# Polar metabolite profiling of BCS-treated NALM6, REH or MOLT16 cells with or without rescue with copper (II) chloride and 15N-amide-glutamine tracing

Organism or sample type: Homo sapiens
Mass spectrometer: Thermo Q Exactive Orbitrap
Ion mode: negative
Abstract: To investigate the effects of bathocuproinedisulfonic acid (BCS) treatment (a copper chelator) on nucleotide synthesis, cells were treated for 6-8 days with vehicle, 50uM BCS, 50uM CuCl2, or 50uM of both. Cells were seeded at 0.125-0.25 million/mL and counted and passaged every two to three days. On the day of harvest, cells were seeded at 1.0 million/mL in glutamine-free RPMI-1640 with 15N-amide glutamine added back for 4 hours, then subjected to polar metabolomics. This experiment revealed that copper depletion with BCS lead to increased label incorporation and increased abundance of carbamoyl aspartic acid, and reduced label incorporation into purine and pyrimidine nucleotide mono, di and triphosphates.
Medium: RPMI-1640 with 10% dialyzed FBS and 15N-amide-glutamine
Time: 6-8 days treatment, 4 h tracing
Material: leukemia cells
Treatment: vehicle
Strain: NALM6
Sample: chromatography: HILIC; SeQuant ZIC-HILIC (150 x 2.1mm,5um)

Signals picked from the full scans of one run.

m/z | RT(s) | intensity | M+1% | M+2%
782.946 | 438 | 3.7e5 | - | -
174.042 | 438 | 3.3e5 | - | -
72.993 | 438 | 2.7e5 | - | -
147.051 | 438 | 2.5e5 | - | -
263.041 | 438 | 2.4e5 | - | -
322.998 | 438 | 2.4e5 | - | -
364.042 | 438 | 2.0e5 | - | -
289.057 | 438 | 2.0e5 | - | -
393.050 | 438 | 1.9e5 | - | -
237.063 | 438 | 1.9e5 | - | -
143.036 | 438 | 1.8e5 | - | -
203.057 | 438 | 1.8e5 | - | -
565.005 | 438 | 1.6e5 | - | -
102.028 | 438 | 1.5e5 | - | -
280.069 | 438 | 1.4e5 | - | -
125.996 | 438 | 1.4e5 | - | -
518.964 | 439 | 5.3e5 | - | -
275.041 | 439 | 5.0e5 | - | -
353.037 | 439 | 3.7e5 | - | -
365.010 | 439 | 3.6e5 | - | -
99.009 | 439 | 2.2e6 | - | -
161.011 | 439 | 1.6e6 | - | -
275.022 | 439 | 8.7e5 | 9 | -
112.990 | 439 | 6.5e5 | - | -
177.042 | 439 | 4.4e5 | - | -
245.031 | 439 | 2.7e5 | - | -
129.094 | 439 | 2.6e5 | - | -
234.035 | 439 | 2.5e5 | - | -
201.983 | 439 | 2.5e5 | - | -
336.066 | 439 | 2.3e5 | - | -
122.008 | 439 | 2.1e5 | - | -
143.073 | 439 | 1.5e5 | - | -
126.021 | 439 | 1.5e5 | - | -
425.058 | 440 | 1.4e5 | - | -
361.023 | 441 | 1.0e6 | 10 | -
307.068 | 441 | 3.3e5 | 7 | -
231.015 | 441 | 3.2e5 | - | -
273.062 | 441 | 2.9e5 | - | -
407.064 | 441 | 2.6e5 | - | -
381.971 | 441 | 2.6e5 | - | -
351.979 | 441 | 2.5e5 | - | -
360.027 | 441 | 2.3e5 | - | -
373.022 | 441 | 2.1e5 | - | -
188.021 | 441 | 1.8e5 | - | -
230.991 | 441 | 1.7e5 | - | -
153.994 | 441 | 1.6e5 | - | -
410.047 | 441 | 1.6e5 | - | -
504.082 | 441 | 1.5e5 | - | -
97.041 | 441 | 1.5e5 | - | -
519.967 | 441 | 1.5e5 | - | -
423.059 | 441 | 1.5e5 | - | -
154.982 | 441 | 1.4e5 | - | -
231.983 | 441 | 1.4e5 | - | -
433.044 | 441 | 1.3e5 | - | -
352.971 | 441 | 1.3e5 | - | -
125.004 | 441 | 1.3e5 | - | -
138.021 | 442 | 2.5e6 | - | -
587.997 | 442 | 2.5e5 | - | -
129.057 | 442 | 2.0e5 | - | -
191.011 | 442 | 1.8e5 | - | -
131.000 | 442 | 1.7e5 | - | -
200.058 | 442 | 1.4e5 | - | -
137.026 | 442 | 1.4e5 | - | -
422.997 | 443 | 1.8e5 | - | -
334.991 | 443 | 1.3e5 | - | -
187.099 | 443 | 5.3e5 | - | -
275.980 | 443 | 5.2e5 | - | -
315.018 | 443 | 3.1e5 | 17 | -
274.482 | 443 | 2.9e5 | - | -
191.029 | 443 | 2.5e5 | - | -
199.171 | 443 | 2.4e5 | - | -
152.997 | 443 | 2.3e5 | - | -
406.993 | 443 | 1.7e5 | - | -
113.997 | 443 | 1.3e5 | - | -
243.024 | 443 | 1.3e5 | - | -
593.960 | 445 | 3.7e5 | 24 | -
296.476 | 445 | 2.9e5 | 28 | -
405.029 | 445 | 7.8e5 | 16 | -
112.990 | 445 | 5.2e5 | - | -
278.013 | 445 | 4.1e5 | 14 | -
317.052 | 445 | 2.5e5 | - | -
151.063 | 445 | 1.9e5 | - | -
114.021 | 445 | 1.8e5 | - | -
217.017 | 445 | 1.7e5 | - | -
425.004 | 445 | 1.3e5 | - | -
316.740 | 445 | 1.3e5 | - | -
387.821 | 445 | 1.3e5 | - | -
293.998 | 445 | 1.3e5 | - | -
85.030 | 446 | 1.7e6 | - | -
126.907 | 446 | 6.6e5 | - | -
228.997 | 446 | 5.5e5 | - | -
219.052 | 446 | 3.9e5 | - | -
343.029 | 446 | 1.4e5 | - | -
318.933 | 446 | 1.3e5 | - | -
111.010 | 448 | 1.4e6 | - | -
322.004 | 448 | 6.2e5 | 15 | 3
164.990 | 448 | 5.1e5 | - | -
265.057 | 449 | 1.2e6 | 10 | -
294.994 | 449 | 4.3e5 | - | -
244.047 | 449 | 1.5e5 | - | -
289.030 | 449 | 1.6e6 | 12 | 4
245.040 | 449 | 3.5e5 | - | -
319.988 | 449 | 2.9e5 | - | -
465.070 | 449 | 2.1e5 | - | -
398.045 | 449 | 2.1e5 | 12 | -
298.003 | 449 | 1.8e5 | - | -
784.152 | 449 | 1.4e5 | - | -
166.016 | 449 | 1.4e5 | - | -
242.029 | 450 | 1.5e6 | - | -
303.037 | 450 | 3.3e5 | - | -
180.068 | 451 | 2.4e6 | 10 | -
183.001 | 451 | 4.4e5 | - | -
113.026 | 451 | 3.5e5 | - | -
397.042 | 452 | 1.2e6 | - | -
460.079 | 452 | 4.5e5 | - | -
190.095 | 452 | 2.6e6 | - | -
461.075 | 452 | 2.0e6 | 15 | 4
453.090 | 452 | 4.8e5 | - | -
153.021 | 452 | 4.1e5 | - | -
243.032 | 452 | 2.4e5 | - | -
189.092 | 452 | 2.1e5 | - | -
487.095 | 452 | 1.9e5 | - | -
475.071 | 452 | 1.8e5 | - | -
125.026 | 452 | 1.7e5 | - | -
144.032 | 452 | 1.5e5 | - | -
293.052 | 454 | 5.9e5 | 10 | -
166.056 | 454 | 3.3e5 | - | -
215.021 | 454 | 3.2e5 | - | -
183.031 | 454 | 2.4e5 | - | -
297.047 | 455 | 3.1e5 | 5 | -
138.021 | 455 | 2.2e6 | - | -
167.006 | 455 | 2.1e6 | 7 | 5
229.987 | 455 | 1.7e6 | 9 | 11
304.037 | 455 | 1.3e6 | - | -
287.059 | 455 | 1.1e6 | 9 | -
106.024 | 455 | 1.0e6 | - | -
123.017 | 455 | 7.9e5 | - | -
172.959 | 455 | 5.0e5 | - | -
273.977 | 455 | 3.9e5 | - | -
303.975 | 455 | 3.5e5 | - | -
479.086 | 455 | 3.5e5 | - | -
106.042 | 455 | 3.3e5 | - | -
286.062 | 455 | 2.8e5 | - | -
226.019 | 455 | 2.4e5 | - | -
422.997 | 455 | 2.2e5 | - | -
232.974 | 455 | 2.1e5 | - | -
105.017 | 455 | 2.1e5 | - | -
379.007 | 455 | 1.9e5 | - | -
261.981 | 455 | 1.8e5 | - | -
253.003 | 455 | 1.8e5 | - | -
213.993 | 455 | 1.6e5 | - | -
151.983 | 455 | 1.6e5 | - | -
427.054 | 455 | 1.5e5 | - | -
105.049 | 455 | 1.4e5 | - | -
123.058 | 455 | 1.4e5 | - | -
171.068 | 455 | 1.3e5 | - | -
185.058 | 455 | 1.3e5 | - | -
351.979 | 456 | 1.4e5 | - | -
531.118 | 457 | 4.2e5 | - | -
355.053 | 457 | 2.2e5 | 20 | -
131.017 | 457 | 1.6e5 | - | -
105.017 | 457 | 1.5e5 | - | -
188.026 | 457 | 1.3e5 | - | -
374.078 | 458 | 4.0e5 | - | -
458.903 | 458 | 1.3e5 | - | -
375.075 | 458 | 1.7e6 | 14 | 2
320.044 | 458 | 9.3e5 | - | -
189.023 | 458 | 5.0e5 | - | -
323.044 | 458 | 4.2e5 | 16 | -
233.048 | 458 | 3.0e5 | - | -
168.014 | 458 | 2.8e5 | - | -
107.025 | 458 | 2.8e5 | - | -
208.994 | 458 | 1.6e5 | - | -
475.090 | 460 | 1.8e5 | - | -
91.030 | 460 | 1.6e5 | - | -
319.048 | 461 | 2.5e5 | - | -
214.037 | 461 | 1.5e5 | - | -
407.064 | 461 | 1.4e5 | - | -
476.086 | 463 | 6.3e5 | 19 | 16
112.990 | 463 | 4.4e5 | - | -
322.047 | 464 | 1.4e5 | - | -
229.987 | 466 | 2.6e6 | 10 | 11
255.234 | 466 | 1.6e6 | 15 | -
790.939 | 466 | 1.6e6 | 36 | 22
350.976 | 466 | 1.4e6 | 16 | -
283.265 | 466 | 8.0e5 | 20 | -
276.988 | 466 | 5.9e5 | - | -
275.980 | 466 | 5.4e5 | - | -
273.977 | 466 | 5.3e5 | - | -
303.975 | 466 | 5.1e5 | - | -
394.938 | 466 | 4.1e5 | - | -
120.068 | 466 | 3.1e5 | - | -
172.959 | 466 | 3.0e5 | - | -
196.980 | 466 | 2.7e5 | - | -
233.982 | 466 | 2.2e5 | - | -
227.203 | 466 | 1.9e5 | - | -
395.176 | 466 | 1.6e5 | - | -
227.006 | 466 | 1.5e5 | - | -
309.985 | 466 | 1.4e5 | - | -
242.982 | 466 | 1.3e5 | - | -
131.019 | 467 | 3.8e5 | - | -
189.053 | 467 | 3.7e5 | - | -
151.998 | 467 | 2.9e5 | - | -
294.084 | 467 | 2.4e5 | - | -
257.031 | 469 | 1.5e6 | 11 | -
162.042 | 469 | 1.3e6 | - | -
112.990 | 469 | 3.9e5 | - | -
156.014 | 469 | 3.6e5 | - | -
407.048 | 469 | 1.8e5 | - | -
575.107 | 469 | 1.6e5 | 36 | -
474.088 | 469 | 1.6e5 | - | -
323.063 | 470 | 2.1e6 | - | -
259.046 | 470 | 4.1e5 | - | -
405.048 | 470 | 3.1e5 | - | -
419.067 | 470 | 2.0e5 | - | -
425.058 | 470 | 2.0e5 | 36 | -
486.111 | 470 | 1.4e5 | - | -
398.058 | 470 | 5.6e5 | - | -
401.058 | 470 | 4.6e5 | - | -
286.057 | 470 | 2.1e5 | - | -
100.986 | 470 | 1.3e5 | - | -
523.076 | 471 | 1.9e5 | - | -
118.016 | 472 | 6.9e5 | - | -
192.053 | 472 | 6.0e5 | - | -
130.024 | 472 | 4.2e5 | - | -
71.014 | 472 | 3.6e5 | - | -
100.041 | 472 | 2.2e5 | - | -
229.036 | 472 | 1.7e5 | - | -
185.988 | 472 | 1.6e5 | - | -
243.052 | 473 | 6.3e5 | - | -
141.021 | 473 | 4.9e5 | - | -
165.021 | 473 | 3.3e5 | - | -
324.066 | 473 | 2.8e5 | - | -
160.027 | 473 | 1.8e5 | - | -
586.994 | 474 | 1.3e6 | 23 | 10
307.990 | 474 | 1.0e6 | - | -
308.982 | 474 | 7.7e5 | - | -
303.975 | 474 | 4.6e5 | - | -
260.993 | 474 | 4.5e5 | - | -
394.993 | 474 | 4.5e5 | - | -
394.945 | 474 | 3.2e5 | - | -
261.981 | 474 | 3.1e5 | - | -
625.950 | 474 | 2.9e5 | 31 | -
584.977 | 474 | 2.3e5 | - | -
262.058 | 474 | 2.1e5 | - | -
395.171 | 474 | 1.7e5 | - | -
395.001 | 474 | 1.7e5 | - | -
394.931 | 474 | 1.5e5 | - | -
394.753 | 474 | 1.3e5 | - | -
409.044 | 474 | 8.7e5 | - | -
201.042 | 474 | 7.4e5 | - | -
229.977 | 474 | 4.3e5 | - | -
364.053 | 474 | 3.5e5 | - | -
505.066 | 474 | 3.5e5 | 22 | -
128.001 | 474 | 3.4e5 | - | -
304.049 | 474 | 2.6e5 | - | -
132.032 | 474 | 2.5e5 | - | -
422.005 | 474 | 2.5e5 | - | -
408.047 | 474 | 2.2e5 | - | -
207.035 | 474 | 2.1e5 | - | -
405.060 | 474 | 2.0e5 | - | -
409.026 | 474 | 2.0e5 | - | -
291.009 | 474 | 1.9e5 | - | -
406.044 | 476 | 1.2e6 | - | -
390.050 | 476 | 9.2e5 | 13 | -
389.054 | 476 | 2.4e5 | - | -
372.972 | 476 | 1.7e5 | - | -
403.033 | 476 | 1.5e5 | - | -
159.031 | 476 | 3.0e5 | - | -
381.032 | 476 | 2.6e5 | - | -
424.055 | 476 | 2.2e5 | - | -
504.084 | 476 | 1.5e5 | - | -
364.070 | 476 | 1.4e5 | - | -
403.061 | 477 | 1.1e6 | 22 | -
305.052 | 477 | 4.1e5 | - | -
151.998 | 477 | 3.8e5 | - | -
408.060 | 477 | 3.4e5 | - | -
404.046 | 477 | 2.4e5 | - | -
325.998 | 477 | 1.9e5 | 21 | -
377.073 | 477 | 1.5e5 | - | -
357.095 | 477 | 1.5e5 | - | -
381.079 | 479 | 4.2e5 | 27 | -
616.087 | 479 | 1.6e5 | 12 | -
382.064 | 479 | 8.1e5 | 16 | -
234.063 | 479 | 3.0e5 | - | -
148.035 | 479 | 2.1e5 | - | -
192.041 | 479 | 2.1e5 | - | -
164.058 | 479 | 1.8e5 | - | -
212.076 | 480 | 1.4e6 | 14 | -
336.074 | 480 | 2.0e5 | 25 | -
91.022 | 482 | 4.2e5 | - | -
172.027 | 482 | 3.8e5 | - | -
432.084 | 482 | 2.1e5 | - | -
131.037 | 482 | 1.7e5 | - | -
202.037 | 482 | 1.4e5 | - | -
378.049 | 483 | 1.5e6 | 15 | 39
362.054 | 483 | 8.9e5 | 13 | -
433.080 | 483 | 6.2e5 | 17 | 12
477.070 | 483 | 6.1e5 | 17 | -
361.058 | 483 | 2.3e5 | - | -
333.028 | 483 | 2.0e5 | - | -
393.049 | 483 | 1.4e5 | - | -
381.049 | 483 | 2.2e6 | 9 | -
362.042 | 483 | 1.8e6 | - | -
277.038 | 483 | 1.7e6 | 11 | -
380.065 | 483 | 5.0e5 | - | -
377.053 | 483 | 5.0e5 | - | -
331.049 | 483 | 4.6e5 | - | -
346.079 | 483 | 4.4e5 | 23 | -
276.041 | 483 | 4.4e5 | - | -
86.025 | 483 | 4.0e5 | - | -
375.038 | 483 | 3.2e5 | - | -
476.073 | 483 | 1.7e5 | - | -
132.020 | 483 | 1.3e5 | - | -
345.028 | 483 | 1.3e5 | - | -
191.040 | 485 | 1.2e6 | - | -
204.052 | 485 | 2.5e5 | - | -
185.113 | 485 | 2.3e5 | - | -
232.047 | 485 | 1.9e5 | - | -
372.079 | 485 | 1.9e5 | - | -
379.069 | 485 | 1.9e5 | - | -
81.046 | 486 | 3.0e5 | - | -
110.026 | 486 | 2.6e5 | - | -
334.058 | 486 | 1.6e5 | - | -
164.040 | 486 | 1.5e5 | - | -
397.008 | 486 | 1.5e5 | - | -
320.063 | 486 | 1.4e5 | 30 | -
335.027 | 488 | 3.0e5 | - | -
163.018 | 488 | 3.7e5 | - | -
808.120 | 488 | 2.3e5 | - | -
222.063 | 488 | 2.2e5 | - | -
291.054 | 489 | 9.9e5 | - | -
376.051 | 489 | 5.8e5 | - | -
219.176 | 489 | 3.4e5 | - | -
266.999 | 489 | 3.1e5 | - | -
290.057 | 489 | 3.0e5 | - | -
370.064 | 489 | 2.5e5 | - | -
356.056 | 489 | 2.3e5 | - | -
173.083 | 489 | 1.9e5 | - | -
332.044 | 489 | 1.9e5 | - | -
402.992 | 489 | 1.8e5 | - | -
495.081 | 489 | 1.8e5 | - | -
254.699 | 489 | 1.7e5 | - | -
172.959 | 489 | 1.5e5 | - | -
404.553 | 489 | 1.4e5 | - | -
116.037 | 489 | 1.3e5 | - | -
80.965 | 491 | 1.2e6 | - | -
403.556 | 491 | 4.1e5 | - | -
106.042 | 491 | 3.7e5 | - | -
247.064 | 491 | 1.6e5 | - | -
373.071 | 492 | 5.8e5 | 17 | -
162.970 | 492 | 3.6e5 | - | -
246.062 | 492 | 3.2e5 | - | -
393.080 | 492 | 2.5e5 | - | -
157.063 | 492 | 2.3e5 | - | -
315.034 | 492 | 2.2e5 | - | -
292.057 | 492 | 1.4e5 | - | -
99.020 | 492 | 1.3e5 | - | -
387.067 | 492 | 1.3e5 | - | -
355.053 | 494 | 2.1e6 | - | -
136.035 | 494 | 1.3e6 | - | -
163.019 | 494 | 9.4e5 | - | -
367.069 | 494 | 7.3e5 | 13 | -
353.054 | 494 | 5.1e5 | 14 | -
76.970 | 494 | 4.2e5 | - | -
109.042 | 494 | 3.8e5 | - | -
446.991 | 494 | 3.0e5 | 27 | -
231.033 | 494 | 1.6e5 | - | -
395.045 | 494 | 1.5e5 | - | -
366.074 | 494 | 1.4e5 | - | -
364.057 | 494 | 1.3e5 | - | -
365.084 | 495 | 1.0e6 | 16 | 2
336.062 | 495 | 2.5e6 | - | -
349.040 | 495 | 2.1e6 | - | -
195.052 | 495 | 1.4e6 | 9 | -
181.073 | 495 | 5.9e5 | - | -
163.035 | 495 | 3.7e5 | - | -
176.058 | 495 | 3.2e5 | - | -
377.035 | 495 | 3.1e5 | - | -
219.052 | 495 | 3.0e5 | - | -
365.013 | 495 | 2.6e5 | - | -
349.015 | 495 | 2.6e5 | 20 | -
95.980 | 495 | 2.6e5 | - | -
396.971 | 495 | 1.6e5 | - | -
345.075 | 495 | 1.6e5 | - | -
367.988 | 495 | 1.5e5 | - | -
202.037 | 495 | 1.4e5 | - | -
375.086 | 495 | 1.4e5 | - | -
71.014 | 497 | 5.8e5 | - | -
535.054 | 497 | 1.8e5 | - | -
152.037 | 497 | 1.7e5 | - | -
275.003 | 497 | 1.7e5 | - | -
153.032 | 497 | 1.6e5 | - | -
123.010 | 497 | 1.4e5 | - | -
357.068 | 497 | 1.4e5 | - | -
163.081 | 498 | 6.0e5 | - | -
258.023 | 498 | 2.4e5 | - | -
233.155 | 498 | 2.1e5 | - | -
291.084 | 498 | 1.4e5 | - | -
263.058 | 500 | 2.5e6 | 9 | -
